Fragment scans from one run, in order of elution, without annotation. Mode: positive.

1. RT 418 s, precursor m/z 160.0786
55.9345;0.013
56.9424;0.086
72.9370;0.137
74.0419;0.049
74.9525;0.019
75.0259;0.269
81.0697;0.014
89.0414;0.015
90.9475;0.021
92.0524;0.242
93.0365;0.025
95.0852;0.016
97.9686;0.227
101.0596;0.025
105.0699;0.014
113.9635;1.000
114.9665;0.028
117.0703;0.024
118.0316;0.418
127.9792;0.061
128.9510;0.014
131.0490;0.018
131.9739;0.023
133.0645;0.095
136.0423;0.077
141.9583;0.104
160.0784;0.019

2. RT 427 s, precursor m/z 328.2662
75.0259;0.729
90.0433;0.031
92.1054;0.031
93.0365;0.045
98.9839;1.000
105.0334;0.509
117.0730;0.057
125.0233;0.126
181.0490;0.234
202.8132;0.038
246.8626;0.072
286.2184;0.051

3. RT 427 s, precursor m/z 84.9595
56.9650;0.069
65.0386;0.259
67.0165;0.096
67.0542;1.000

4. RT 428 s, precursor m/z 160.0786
55.9345;0.020
56.9425;0.090
72.9370;0.131
74.0419;0.063
74.9525;0.015
75.0260;0.326
89.0415;0.015
90.9476;0.022
92.0525;0.252
93.0364;0.027
96.9606;0.014
97.9687;0.214
101.0597;0.027
105.0697;0.017
113.9635;1.000
114.9655;0.020
117.0713;0.025
117.9594;0.021
118.0317;0.506
127.9791;0.067
131.0491;0.021
131.9740;0.018
133.0647;0.101
136.0423;0.088
141.9584;0.108

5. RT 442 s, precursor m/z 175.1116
55.9345;0.024
59.0492;0.033
72.9371;0.010
75.0261;0.147
92.0525;0.037
96.9609;0.102
97.9688;0.012
107.9506;0.011
113.9636;0.070
114.9712;0.021
117.9346;0.043
118.0318;0.183
128.9507;0.101
131.0854;0.026
135.9452;0.029
136.0424;0.026
141.9586;0.030
149.0232;1.000
150.0266;0.063
158.9608;0.011
159.0803;0.035
159.1166;0.012
159.9455;0.012

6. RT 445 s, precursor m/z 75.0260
53.9425;0.413
57.0337;0.337
75.0259;1.000

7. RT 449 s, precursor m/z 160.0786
55.9345;0.011
56.9424;0.070
67.0539;0.010
72.9370;0.120
74.0419;0.130
75.0260;0.643
76.0254;0.017
89.0415;0.037
90.9475;0.014
92.0524;0.533
93.0365;0.051
95.0853;0.037
97.9686;0.286
101.0594;0.038
103.0544;0.013
105.0698;0.019
113.9635;0.944
114.0913;0.014
117.0711;0.047
117.9594;0.030
118.0316;1.000
119.0310;0.017
119.0854;0.019
127.0387;0.032
127.9790;0.049
131.0490;0.059
133.0644;0.160
136.0423;0.183
141.9582;0.100
160.0781;0.044

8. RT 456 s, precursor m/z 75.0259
50.0748;0.371
75.0259;1.000

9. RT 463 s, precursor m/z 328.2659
75.0260;1.000
93.0365;0.089
98.9841;0.972
105.0337;0.159
117.0729;0.094
123.0448;0.056
154.9854;0.042
175.0391;0.098
286.2184;0.075

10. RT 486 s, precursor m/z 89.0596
61.0286;1.000
63.0381;0.053
70.0650;0.281
72.0442;0.412
89.0593;0.076

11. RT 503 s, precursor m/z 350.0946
123.0438;1.000
124.0472;0.132
127.0389;0.017
139.0387;0.040
151.0389;0.028
153.0542;0.035
163.0384;0.057
165.0550;0.014
173.0592;0.017
177.0547;0.038
179.0335;0.214
180.0371;0.044
181.0488;0.039
191.0329;0.082
203.0339;0.016
205.0488;0.014
209.0439;0.051
221.0441;0.104
233.0277;0.012
267.0642;0.013
285.0749;0.213
286.0776;0.083

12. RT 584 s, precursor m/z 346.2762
52.9120;0.015
75.0260;1.000
93.0369;0.037
102.0906;0.019
114.8494;0.021
117.0727;0.144
137.0595;0.174
151.0390;0.039
159.1176;0.024
164.1789;0.020
226.7543;0.023
228.1479;0.022
230.2104;0.032
242.2294;0.026
286.2192;0.604
287.2206;0.042
297.0756;0.025
299.0909;0.044
304.2278;0.247

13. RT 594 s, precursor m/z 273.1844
55.0543;0.233
67.0543;0.391
79.0542;0.496
81.0698;0.887
91.0542;0.519
93.0333;0.346
93.0697;0.697
95.0854;0.901
97.0643;0.200
105.0697;0.785
107.0854;0.763
109.1011;0.910
117.0697;0.239
119.0854;0.866
121.1010;0.670
125.0959;0.343
129.0697;0.260
131.0854;0.478
133.1010;0.721
135.1164;0.390
137.0959;0.354
145.1009;0.850
146.1044;0.225
147.1166;0.612
149.1326;0.361
159.1167;0.905
161.1320;0.586
163.1115;0.269
175.1481;0.468
177.1650;0.273
201.1637;1.000
202.1668;0.307
203.1792;0.290
219.1741;0.678
220.1778;0.272
273.1862;0.797

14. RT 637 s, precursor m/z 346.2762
57.0700;0.010
75.0259;1.000
76.0255;0.023
89.0416;0.045
93.0365;0.083
107.0520;0.018
116.0524;0.012
117.0727;0.152
230.2110;0.039
242.2292;0.055
260.2395;0.021
286.2188;0.577
287.2214;0.080
304.2293;0.264
305.2318;0.035
318.2439;0.020

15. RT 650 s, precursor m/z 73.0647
63.4580;0.215
73.0646;1.000

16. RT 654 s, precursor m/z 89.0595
61.0283;0.772
70.0649;0.457
72.0441;1.000
72.0805;0.227

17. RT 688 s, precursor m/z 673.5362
75.0260;1.000
76.0252;0.010
89.0414;0.044
93.0365;0.064
107.0524;0.010
117.0728;0.305
195.2117;0.010
250.8798;0.011
286.2188;0.213
287.2244;0.013
304.2296;0.072
328.2659;0.088
360.2366;0.018
536.2702;0.010

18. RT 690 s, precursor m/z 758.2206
63.0232;0.018
73.0466;0.474
75.0257;0.024
91.0571;0.037
96.0068;0.020
149.0444;0.700
167.0552;0.047
174.0410;0.023
209.0116;0.040
221.0838;0.513
222.0834;0.038
225.0426;0.249
239.0951;0.102
268.9774;0.029
281.0506;1.000
281.0821;0.038
282.0508;0.134
285.0099;0.103
299.0609;0.526
300.0616;0.043
324.9883;0.029
341.0160;0.274
342.0172;0.027
344.9762;0.130
355.0695;0.130
359.0271;0.164
415.0371;0.036
435.4653;0.024
693.4018;0.031

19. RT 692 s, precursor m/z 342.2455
61.9509;0.049
75.0260;1.000
93.0365;0.044
105.0335;0.050
117.0728;0.097
163.0748;0.051
301.1403;0.344

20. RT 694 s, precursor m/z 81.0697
79.0540;0.434
81.0696;1.000

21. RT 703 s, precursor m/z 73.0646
72.0239;0.232
72.0806;0.336
73.0646;1.000

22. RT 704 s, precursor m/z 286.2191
75.0259;1.000
131.1507;0.048
137.0598;0.064
242.2299;0.251
286.2183;0.629

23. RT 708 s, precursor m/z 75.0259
50.9372;0.773
63.9485;1.000

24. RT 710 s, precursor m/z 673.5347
75.0260;1.000
76.0255;0.012
89.0416;0.022
93.0365;0.078
107.0520;0.021
117.0729;0.336
286.2195;0.200
304.2299;0.112
305.2346;0.012
328.2655;0.096
360.2357;0.022

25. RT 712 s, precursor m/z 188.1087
69.0447;1.000
75.0260;0.424
98.8544;0.042
105.9537;0.079
106.9045;0.089
116.9926;0.039
145.0594;0.276
147.9306;0.067
147.9799;0.044
169.0953;0.062
171.0744;0.062
183.9700;0.049
188.1073;0.175

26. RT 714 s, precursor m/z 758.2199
73.0467;0.546
80.0212;0.014
91.0569;0.033
122.0114;0.014
140.0711;0.013
149.0446;0.766
150.0447;0.023
163.0602;0.018
167.0551;0.106
207.0332;0.020
209.0119;0.071
221.0840;0.566
222.0852;0.023
225.0428;0.232
227.0219;0.058
239.0943;0.116
268.9777;0.060
281.0505;1.000
282.0514;0.127
283.0294;0.018
285.0083;0.114
286.0090;0.021
299.0614;0.473
300.0634;0.063
324.9850;0.022
326.9656;0.066
341.0173;0.326
342.0176;0.058
344.9744;0.124
355.0692;0.128
359.0286;0.219
360.0263;0.021
415.0372;0.057

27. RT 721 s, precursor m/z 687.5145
75.0259;1.000
76.0251;0.022
76.0297;0.023
89.0408;0.026
93.0362;0.022
100.8556;0.022
117.0728;0.281
183.1745;0.041
208.0984;0.025
215.9247;0.031
226.1791;0.062
286.2198;0.128
328.2644;0.046

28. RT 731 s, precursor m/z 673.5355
75.0260;1.000
76.0253;0.023
89.0414;0.041
93.0365;0.067
117.0728;0.316
286.2191;0.199
287.2221;0.012
304.2294;0.092
328.2649;0.090

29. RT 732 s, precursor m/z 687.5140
75.0259;1.000
76.0252;0.030
93.0363;0.029
114.9111;0.030
117.0729;0.337
205.8108;0.032
226.1796;0.049
286.2201;0.148
304.2285;0.046
629.5202;0.032

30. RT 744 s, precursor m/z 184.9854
69.0447;0.173
75.0260;0.180
93.0367;0.019
103.9556;0.015
111.0920;0.013
143.0632;0.456
167.0996;1.000
168.1026;0.016
169.0792;0.072

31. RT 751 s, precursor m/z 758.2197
73.0467;0.490
91.0572;0.046
149.0447;0.724
150.0447;0.035
163.0603;0.034
167.0553;0.081
207.0319;0.024
209.0115;0.057
210.9896;0.018
221.0841;0.497
222.0849;0.041
223.0641;0.032
225.0426;0.220
226.0434;0.018
227.0217;0.070
239.0946;0.097
266.9985;0.017
268.9774;0.051
281.0506;1.000
282.0515;0.131
283.0298;0.024
285.0093;0.119
299.0612;0.493
300.0627;0.049
324.9858;0.041
326.9651;0.068
341.0169;0.320
342.0178;0.041
342.9958;0.016
344.9753;0.120
345.9767;0.016
355.0691;0.120
359.0275;0.204
360.0288;0.027
415.0356;0.045

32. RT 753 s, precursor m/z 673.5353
75.0260;1.000
76.0256;0.017
89.0417;0.042
93.0366;0.075
117.0728;0.302
286.2191;0.214
287.2232;0.017
304.2297;0.083
328.2663;0.105

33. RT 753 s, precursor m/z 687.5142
69.9477;0.021
75.0259;1.000
93.0362;0.085
117.0726;0.342
191.2227;0.020
226.1795;0.048
256.2085;0.037
263.3137;0.021
264.8400;0.021
286.2176;0.153
304.2325;0.026
327.3997;0.025
328.2653;0.073
591.2452;0.027
600.3321;0.023

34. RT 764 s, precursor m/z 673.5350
75.0259;1.000
76.0254;0.018
89.0415;0.024
93.0365;0.067
107.0519;0.017
117.0727;0.301
286.2189;0.172
287.2231;0.020
304.2297;0.079
328.2646;0.099

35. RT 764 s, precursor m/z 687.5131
75.0259;1.000
76.0249;0.020
79.9289;0.020
89.0413;0.031
89.8934;0.022
93.0368;0.065
117.0728;0.376
160.8152;0.026
179.0344;0.024
226.1794;0.049
282.1906;0.026
286.2201;0.123
304.2296;0.049
328.2669;0.056
366.3885;0.026
455.2474;0.027
473.2694;0.029
510.7860;0.027

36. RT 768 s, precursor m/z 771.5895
63.8880;0.018
75.0260;0.114
149.0448;0.493
151.0240;0.020
167.0554;0.038
246.0637;0.020
286.2208;0.080
288.9774;0.025
328.2660;0.119
360.2375;1.000
361.2418;0.112
529.2278;0.025

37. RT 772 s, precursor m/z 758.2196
73.0467;0.579
91.0571;0.059
149.0446;0.748
150.0437;0.039
163.0600;0.037
167.0551;0.100
207.0327;0.019
209.0112;0.074
210.9906;0.015
221.0839;0.517
222.0837;0.042
223.0629;0.046
225.0422;0.254
226.0423;0.024
227.0216;0.064
239.0944;0.096
240.0946;0.013
266.9984;0.017
268.9777;0.053
281.0504;1.000
282.0508;0.103
283.0298;0.019
285.0090;0.121
299.0609;0.504
300.0618;0.055
324.9851;0.047
326.9643;0.071
341.0166;0.357
342.0170;0.042
342.9950;0.015
344.9751;0.130
345.9757;0.021
355.0693;0.115
359.0274;0.227
360.0267;0.023
415.0359;0.052

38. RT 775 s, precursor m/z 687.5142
75.0260;1.000
86.1137;0.029
93.0363;0.037
117.0728;0.247
183.1740;0.035
226.1805;0.074
286.2192;0.128
328.2675;0.040
400.7191;0.040
449.0996;0.034
471.9269;0.042
558.8494;0.037
655.7784;0.037

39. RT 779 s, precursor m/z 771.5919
75.0259;0.037
80.9366;0.016
137.0199;0.020
149.0447;0.483
151.9026;0.016
167.0556;0.023
204.2439;0.017
224.9745;0.021
254.1388;0.020
286.2199;0.100
328.2663;0.136
360.2377;1.000
361.2397;0.104
397.8476;0.021

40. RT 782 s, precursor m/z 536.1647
57.0220;0.033
73.0466;0.256
78.9003;0.028
91.0574;0.031
149.0446;0.620
213.2237;0.039
221.0837;0.175
223.0637;0.059
237.0652;0.033
269.0288;0.036
281.0508;1.000
282.0501;0.079
299.0609;0.513
341.0181;0.075
344.9753;0.077
359.8866;0.038

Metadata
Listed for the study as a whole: Aspergillaceae sp., Meruliaceae sp.
Instrument: Q Exactive Plus
This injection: material: unwetted wood shavings; extract: 50/50 methanol/water
Data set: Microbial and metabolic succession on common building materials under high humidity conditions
